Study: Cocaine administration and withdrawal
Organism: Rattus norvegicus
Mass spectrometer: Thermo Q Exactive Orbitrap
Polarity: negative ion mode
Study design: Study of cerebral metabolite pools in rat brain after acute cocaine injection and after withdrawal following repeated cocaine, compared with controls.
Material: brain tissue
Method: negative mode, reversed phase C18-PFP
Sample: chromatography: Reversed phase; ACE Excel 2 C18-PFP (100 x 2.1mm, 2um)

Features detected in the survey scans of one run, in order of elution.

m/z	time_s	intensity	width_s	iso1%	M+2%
994.3	374	7.0e3	5	-	-
678.7	374	6.2e3	4	-	-
536.5	375	3.5e4	4	50	-
821.5	375	3.2e4	4	-	-
861.3	375	2.5e4	2	47	-
800.2	375	2.4e4	8	-	-
792.5	375	1.9e4	4	47	-
981.1	375	1.5e4	2	90	-
927.9	375	1.2e4	6	-	-
814.1	375	1.1e4	5	56	-
944.1	375	1.0e4	4	-	-
779.3	375	8.4e3	3	-	-
880.0	375	7.4e3	4	-	-
972.7	375	7.2e3	4	-	-
581.5	375	6.7e3	4	-	-
748.9	375	6.5e3	5	-	-
848.8	375	6.2e3	3	-	-
372.9	375	4.9e4	3	24	-
398.0	375	4.1e4	3	-	-
329.1	375	3.7e4	4	25	-
809.8	375	2.5e4	3	-	-
950.6	375	1.5e4	2	-	-
115.0	375	1.5e4	10	-	-
867.7	375	1.3e4	5	-	-
986.9	375	1.2e4	4	-	-
827.8	375	1.1e4	3	-	-
921.8	375	8.4e3	3	-	-
842.9	375	7.8e3	1	-	-
995.4	375	7.3e3	2	-	-
766.7	375	6.4e3	8	-	-
339.4	375	6.0e4	2	24	-
971.1	375	1.5e4	2	67	-
883.6	375	1.5e4	9	-	-
184.1	375	1.4e4	14	-	-
687.0	375	1.3e4	5	-	-
992.3	375	1.1e4	5	-	-
978.8	375	9.6e3	5	-	-
984.9	375	9.1e3	2	-	-
909.6	375	7.9e3	2	-	-
956.9	375	7.2e3	2	-	-
764.8	375	7.0e3	3	-	-
711.7	375	6.4e3	5	-	-
356.7	376	4.0e4	5	11	-
334.8	376	2.8e4	6	-	-
397.6	376	1.6e4	5	-	-
370.7	376	1.4e4	6	-	-
966.5	376	1.2e4	5	-	-
347.9	376	1.1e4	5	-	-
750.6	376	1.0e4	2	-	-
735.0	376	8.3e3	1	-	-
854.8	376	8.0e3	3	-	-
754.3	376	7.2e3	1	57	-
318.9	376	6.6e3	3	-	-
807.8	376	6.5e3	5	-	-
400.9	376	4.9e4	5	11	-
484.6	376	3.2e4	4	11	11
440.6	376	2.8e4	5	-	-
250.7	376	2.2e4	6	-	-
287.0	376	1.9e4	4	-	-
824.8	376	1.6e4	4	28	20
612.9	376	1.5e4	5	-	-
389.8	376	9.6e3	4	-	-
294.9	376	7.7e3	6	-	-
500.7	376	7.6e3	5	-	-
312.8	376	7.1e3	2	-	-
431.9	376	6.8e3	3	-	-
272.8	377	2.0e4	7	-	-
506.9	377	1.9e4	5	-	-
185.0	377	1.7e4	13	14	-
188.9	377	1.5e4	6	-	-
454.6	377	9.7e3	4	24	-
590.6	377	8.6e3	4	-	-
439.9	377	9.0e3	6	-	-
101.0	378	1.2e4	19	-	-
522.4	378	1.4e4	5	-	-
167.0	378	1.2e4	10	-	-
145.0	379	1.0e4	7	-	-
228.9	379	1.1e4	9	-	-
254.4	385	9.1e3	9	-	-
95.0	388	9.9e3	28	-	-
